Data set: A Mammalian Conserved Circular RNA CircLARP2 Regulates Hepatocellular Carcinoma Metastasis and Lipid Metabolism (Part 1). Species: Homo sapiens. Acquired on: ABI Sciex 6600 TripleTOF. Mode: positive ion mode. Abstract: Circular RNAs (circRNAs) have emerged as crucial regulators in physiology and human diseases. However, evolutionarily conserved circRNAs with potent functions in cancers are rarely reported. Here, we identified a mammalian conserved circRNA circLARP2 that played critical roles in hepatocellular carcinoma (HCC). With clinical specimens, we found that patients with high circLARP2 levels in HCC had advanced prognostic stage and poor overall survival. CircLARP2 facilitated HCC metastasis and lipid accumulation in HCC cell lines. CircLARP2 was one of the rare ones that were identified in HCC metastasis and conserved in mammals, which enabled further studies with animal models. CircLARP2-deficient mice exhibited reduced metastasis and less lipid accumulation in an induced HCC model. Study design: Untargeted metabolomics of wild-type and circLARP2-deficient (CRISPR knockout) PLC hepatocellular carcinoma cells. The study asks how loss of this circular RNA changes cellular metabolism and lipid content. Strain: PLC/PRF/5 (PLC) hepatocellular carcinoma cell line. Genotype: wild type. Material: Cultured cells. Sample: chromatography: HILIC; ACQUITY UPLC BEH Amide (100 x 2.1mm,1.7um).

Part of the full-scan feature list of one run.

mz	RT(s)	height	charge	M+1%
343.3314	81	6.3e6	-	-
336.2292	81	3.2e6	-	-
598.3342	81	2.7e6	-	-
263.2362	81	2.6e6	-	-
341.3154	81	2.0e6	-	-
518.3231	81	1.7e6	-	-
280.2628	82	1.6e7	1	24
279.2311	82	2.6e6	-	-
390.1084	82	2.2e6	-	-
297.2610	82	1.8e6	-	-
217.8691	82	1.6e6	-	-
301.1402	84	1.2e7	-	-
272.2941	84	4.7e6	-	-
318.2398	84	4.5e6	-	-
496.3023	84	2.8e6	-	-
286.2732	84	2.6e6	-	-
507.2709	84	2.0e6	-	-
369.3467	84	1.8e6	-	-
240.2681	84	1.4e6	-	-
490.2892	84	1.4e6	-	-
468.3076	85	1.4e7	1	24
279.1584	85	1.3e7	-	-
596.3334	85	8.8e6	1	33
590.3202	85	5.1e6	-	-
530.3466	85	4.8e6	1	39
485.2887	85	4.4e6	1	28
209.0803	85	2.6e6	-	-
324.2162	85	2.5e6	-	-
502.3146	85	1.5e6	-	-
462.2324	85	1.5e6	-	-
431.0978	85	1.4e6	-	-
404.1370	85	1.5e6	-	-
200.2004	87	3.7e6	-	-
272.1063	87	3.7e6	1	27
242.2836	87	2.2e6	-	-
591.3236	87	1.4e6	-	-
342.1669	87	1.4e6	-	-
445.2552	88	2.0e7	1	28
318.2995	88	1.8e7	1	20
237.1381	88	1.1e7	1	18
522.3180	88	7.7e6	1	23
461.2290	88	5.1e6	-	-
413.2675	88	2.9e6	1	26
228.2681	88	2.8e6	-	-
268.2628	88	2.4e6	-	-
573.3367	88	2.1e6	1	24
385.2724	88	2.0e6	1	31
526.2918	89	1.7e7	1	31
516.3050	89	7.9e6	1	24
554.2865	89	7.0e6	1	39
468.3308	89	4.8e6	1	29
548.2738	89	3.4e6	1	27
570.2557	89	2.0e6	1	40
360.9767	89	1.9e6	-	-
358.9790	90	3.2e6	-	-
566.3207	90	2.4e6	1	33
576.2682	90	1.6e6	1	34
452.3122	90	1.5e6	1	22
532.2788	90	1.4e6	-	-
572.3336	91	6.2e6	-	-
511.2516	91	3.1e6	1	38
459.2134	92	4.0e6	1	28
443.2394	93	1.2e7	1	24
466.3154	93	1.0e7	1	29
532.3542	93	1.0e7	1	38
495.2567	93	9.7e6	1	33
298.2734	93	6.2e6	1	20
332.3304	93	5.0e6	1	23
273.0903	93	4.2e6	1	21
314.3410	93	3.4e6	1	22
310.1582	93	2.9e6	1	24
452.2763	93	2.6e6	1	30
548.3336	93	2.4e6	1	35
598.3495	93	2.3e6	1	32
425.2134	93	2.3e6	1	24
678.4770	93	2.2e6	1	42
448.2896	93	2.0e6	1	24
722.5034	93	1.8e6	-	-
360.3463	93	1.7e6	-	-
592.3359	93	1.4e6	1	40
520.3388	94	2.0e7	1	30
570.3543	94	1.4e7	1	37
502.2918	94	8.5e6	1	27
386.3255	94	4.6e6	1	26
398.3618	94	4.3e6	1	35
530.2868	94	3.6e6	1	30
634.4510	94	2.8e6	1	38
542.3205	94	2.1e6	1	33
524.2737	94	1.7e6	1	30
389.2677	94	1.4e6	1	26
284.2941	95	3.0e6	1	22
343.3312	96	5.5e6	1	22
482.3235	96	3.7e6	1	28
590.4250	96	2.3e6	1	36
424.3410	96	1.4e6	1	26
354.3359	97	1.2e7	1	25
280.2629	97	5.1e6	1	21
546.3987	97	2.2e6	1	29
339.2888	97	1.7e6	-	-
263.2364	97	1.5e6	1	24
528.3079	98	2.0e6	1	31
502.3728	100	1.6e6	1	35
668.4120	100	1.4e6	1	37
462.4145	101	3.4e6	1	28
412.3412	101	2.2e6	1	32
508.3390	103	9.6e6	1	33
332.3153	103	3.2e6	1	21
624.3865	103	1.8e6	1	30
300.2890	103	1.4e7	1	20
466.3289	103	4.9e6	1	25
688.5192	103	1.8e6	-	-
396.3440	104	1.0e7	1	25
546.3546	104	9.2e6	1	29
281.2945	104	8.7e6	-	-
440.3700	104	4.2e6	1	26
375.3211	104	3.5e6	1	24
644.4927	104	2.7e6	-	-
252.2681	104	2.6e6	-	-
264.2680	104	2.1e6	1	19
536.3338	104	1.9e6	-	-
580.3598	104	1.8e6	-	-
443.2185	106	2.4e6	-	-
427.2444	107	9.5e6	1	27
422.2891	107	3.4e6	-	-
405.2623	107	2.1e6	-	-
511.2515	107	1.9e6	-	-
390.2713	107	1.6e6	-	-
422.1675	107	1.4e6	-	-
312.3252	108	7.6e6	1	24
835.5311	108	5.3e6	-	-
480.3677	108	3.4e6	1	34
556.4407	108	3.2e6	1	37
495.2567	108	3.1e6	-	-
600.4665	108	3.0e6	1	38
508.3986	108	1.9e6	1	52
478.3514	108	1.7e6	-	-
810.4683	108	1.5e6	1	49
444.4037	109	9.4e6	1	28
424.3044	109	8.2e6	1	28
487.2950	109	5.9e6	-	-
558.3780	109	4.7e6	-	-
913.5414	109	3.8e6	-	-
525.2454	109	2.9e6	-	-
494.3828	109	2.0e6	-	-
544.3602	109	1.4e6	-	-
337.2001	110	5.3e6	1	19
398.2615	110	5.1e6	1	33
525.3372	110	2.8e6	-	-
390.3567	110	1.8e6	-	-
342.3724	111	3.4e6	1	29
512.4146	111	2.8e6	-	-
459.2473	111	2.5e6	-	-
580.2909	111	2.3e6	-	-
300.3254	111	2.0e6	-	-
602.2725	111	1.4e6	-	-
524.3336	112	8.8e6	-	-
529.3261	112	6.0e6	-	-
422.3591	112	2.6e6	-	-
559.3806	112	1.9e6	-	-
338.3409	113	2.7e6	-	-
284.2941	114	2.6e6	-	-
534.2944	114	2.2e6	-	-
372.2887	114	1.9e6	-	-
303.3079	114	1.7e6	-	-
572.3698	114	1.7e6	-	-
468.3885	115	2.2e6	-	-
286.3097	116	1.1e7	1	20
209.0804	116	4.3e6	-	-
914.5444	116	2.2e6	-	-
746.5606	116	1.9e6	1	63
476.2737	116	1.7e6	-	-
279.1584	117	6.4e6	1	17
836.5343	117	3.2e6	1	40
702.5346	117	2.7e6	-	-
485.2636	117	4.0e6	1	27
504.3435	117	3.6e6	1	36
270.3148	117	2.8e6	-	-
572.3314	117	2.6e6	-	-
612.3246	117	2.4e6	1	43
447.2328	117	1.7e6	-	-
454.2920	118	6.4e6	1	26
560.3101	118	4.9e6	1	32
606.3068	118	3.5e6	1	30
628.2883	118	2.7e6	1	27
550.4456	118	2.5e6	1	33
742.2801	118	1.8e6	-	-
346.3308	119	5.2e6	1	20
506.3837	119	2.0e6	-	-
492.3675	119	2.0e6	1	41
313.2729	119	1.8e6	-	-
427.2445	120	1.8e7	1	31
443.2185	120	4.6e6	1	29
658.5085	120	4.4e6	1	37
339.2888	120	3.8e6	1	25
411.3572	120	2.4e6	1	33
598.3854	120	2.0e6	1	39
424.3623	120	1.7e6	-	-
341.3046	120	1.6e6	-	-
422.2890	121	8.0e6	1	33
336.3253	121	4.8e6	1	35
